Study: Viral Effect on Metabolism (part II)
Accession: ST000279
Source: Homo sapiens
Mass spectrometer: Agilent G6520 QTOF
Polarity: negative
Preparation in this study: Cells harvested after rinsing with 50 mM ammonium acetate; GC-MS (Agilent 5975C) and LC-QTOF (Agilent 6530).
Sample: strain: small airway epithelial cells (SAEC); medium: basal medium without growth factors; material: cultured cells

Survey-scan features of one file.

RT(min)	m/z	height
19.36	241.011	2.6e3
19.36	881.025	1.1e3
19.37	241.217	1.1e3
19.39	463.289	1.5e3
19.39	325.021	1.3e3
19.41	489.280	1.5e3
19.42	134.971	1.3e3
19.42	214.916	9.8e2
19.44	255.025	1.0e3
19.47	609.350	1.6e3
19.47	188.938	1.2e3
19.47	583.337	1.1e3
19.47	359.202	1.0e3
19.49	247.053	3.0e3
19.49	583.348	1.2e3
19.49	347.214	1.1e3
19.49	418.246	1.0e3
19.51	463.995	3.4e3
19.52	479.971	1.6e3
19.54	808.117	2.6e3
19.56	249.023	2.5e3
19.56	318.261	2.1e3
19.56	461.287	1.4e3
19.56	186.987	1.1e3
19.56	409.280	1.1e3
19.57	403.554	1.7e3
19.57	325.017	1.2e3
19.57	257.925	1.1e3
19.57	477.326	1.0e3
19.59	156.948	2.4e3
19.61	285.098	3.2e3
19.61	608.382	1.0e3
19.62	463.283	1.4e3
19.62	312.986	1.0e3
19.64	292.891	2.3e3
19.66	270.880	1.0e3
19.67	276.222	1.8e3
19.67	310.900	1.2e3
19.69	519.933	1.7e3
19.71	475.299	1.2e3
19.72	365.231	1.5e3
19.72	480.979	1.1e3
19.72	487.279	1.0e3
19.72	347.209	1.0e3
19.74	249.022	2.4e3
19.74	402.011	1.4e3
19.74	253.069	1.1e3
19.76	318.259	1.6e3
19.76	234.925	1.4e3
19.76	134.971	1.2e3
19.76	257.926	9.9e2
19.77	520.917	2.7e3
19.77	251.964	1.0e3
19.79	176.980	1.2e3
19.79	323.027	9.8e2
19.81	402.994	3.2e3
19.81	526.918	1.9e3
19.82	542.897	1.7e3
19.82	564.947	1.4e3
19.82	516.446	1.0e3
19.84	251.960	1.1e3
19.87	505.461	1.7e3
19.89	550.942	1.8e3
19.89	766.076	1.4e3
19.89	354.856	9.9e2
19.91	372.039	1.3e3
19.92	260.866	1.2e3
19.92	624.943	1.2e3
19.92	521.003	1.1e3
19.94	645.924	2.1e3
19.94	581.898	1.3e3
19.94	186.981	1.2e3
19.94	432.265	1.2e3
19.94	257.923	1.1e3
19.96	371.538	3.5e3
19.96	311.467	1.5e3
19.96	463.286	1.1e3
19.97	516.020	1.4e3
19.99	392.902	3.4e3
19.99	545.944	1.9e3
19.99	528.458	1.6e3
19.99	589.974	1.5e3
19.99	932.285	1.1e3
19.99	609.958	1.1e3
20.01	623.944	2.9e3
20.01	158.926	2.8e3
20.01	544.945	2.2e3
20.01	566.928	1.6e3
20.01	535.951	1.3e3
20.01	260.861	9.9e2
20.02	661.900	1.7e3
20.02	551.938	1.3e3
20.04	408.010	2.3e3
20.04	588.976	1.9e3
20.04	547.942	1.9e3
20.04	760.193	1.7e3
20.04	307.080	1.5e3
20.06	609.355	1.1e3
20.06	583.346	1.0e3
20.07	447.999	2.3e3
20.07	567.923	1.5e3
20.07	546.943	1.5e3
20.07	625.938	1.4e3
20.07	391.245	1.1e3
20.07	257.927	1.0e3
20.09	489.269	1.1e3
20.09	112.986	1.0e3
20.12	186.976	1.3e3
20.14	208.935	1.9e3
20.16	253.068	1.1e3
20.17	132.997	1.0e3
20.21	365.230	1.3e3
20.21	583.334	1.2e3
20.21	259.920	1.0e3
20.24	247.055	2.1e3
20.27	489.279	1.2e3
20.29	276.222	1.9e3
20.29	253.072	1.3e3
20.31	391.251	1.3e3
20.32	257.922	1.1e3
20.39	263.037	1.4e3
20.39	583.339	1.1e3
20.41	270.879	1.0e3
20.42	198.958	1.2e3
20.44	210.919	2.2e3
20.49	247.051	2.4e3
20.49	365.231	1.5e3
20.49	176.979	1.1e3
20.49	188.938	1.0e3
20.52	432.270	1.2e3
20.54	450.315	1.7e3
20.54	209.068	1.3e3
20.54	325.020	1.2e3
20.56	271.024	1.1e3
20.57	249.022	2.5e3
20.57	284.269	1.2e3
20.57	227.201	1.2e3
20.59	318.262	2.0e3
20.59	463.283	1.3e3
20.59	347.214	1.1e3
20.61	276.222	1.8e3
20.61	192.069	1.0e3
20.62	210.917	2.9e3
20.62	463.285	1.4e3
20.62	196.993	1.1e3
20.64	297.202	1.2e3
20.66	235.180	1.1e3
20.67	391.252	1.3e3
20.71	432.265	1.3e3
20.71	198.956	1.1e3
20.71	583.347	1.0e3
20.76	325.019	1.4e3
20.79	489.275	1.3e3
20.81	365.236	1.4e3
20.84	583.341	1.1e3
20.86	249.023	2.6e3
20.86	248.972	1.7e3
20.87	435.285	2.5e3
20.87	220.887	1.2e3
20.91	297.201	1.2e3
20.92	134.972	1.4e3
20.96	423.276	1.7e3
20.97	338.893	1.1e3
21.02	463.989	2.1e3
21.02	565.938	2.1e3
21.02	391.247	1.2e3
21.06	442.016	3.5e3
21.06	559.936	3.3e3
21.06	271.473	1.3e3
21.06	489.279	1.1e3
21.07	581.921	1.9e3
21.07	450.310	1.2e3
21.09	241.220	1.0e3
21.11	259.921	1.3e3
21.11	253.218	1.1e3
21.12	214.913	1.2e3
21.12	463.290	1.2e3
21.16	253.070	1.3e3
21.17	983.998	3.6e3
21.17	1041.041	1.5e3
21.17	583.335	1.1e3
21.21	241.216	1.0e3
21.26	276.222	1.9e3
21.27	275.106	1.1e3
21.29	247.053	2.8e3
21.31	337.235	1.4e3
21.32	489.278	1.1e3
21.32	173.078	1.1e3
21.37	582.369	1.5e3
21.37	123.034	1.1e3
21.37	325.021	1.1e3
21.37	475.299	1.0e3
21.37	274.882	1.0e3
21.41	168.965	1.4e3
21.44	202.052	1.2e3
21.44	391.251	1.0e3
21.47	132.997	1.3e3
21.49	214.912	1.4e3
21.49	461.292	1.2e3
21.49	463.290	1.2e3
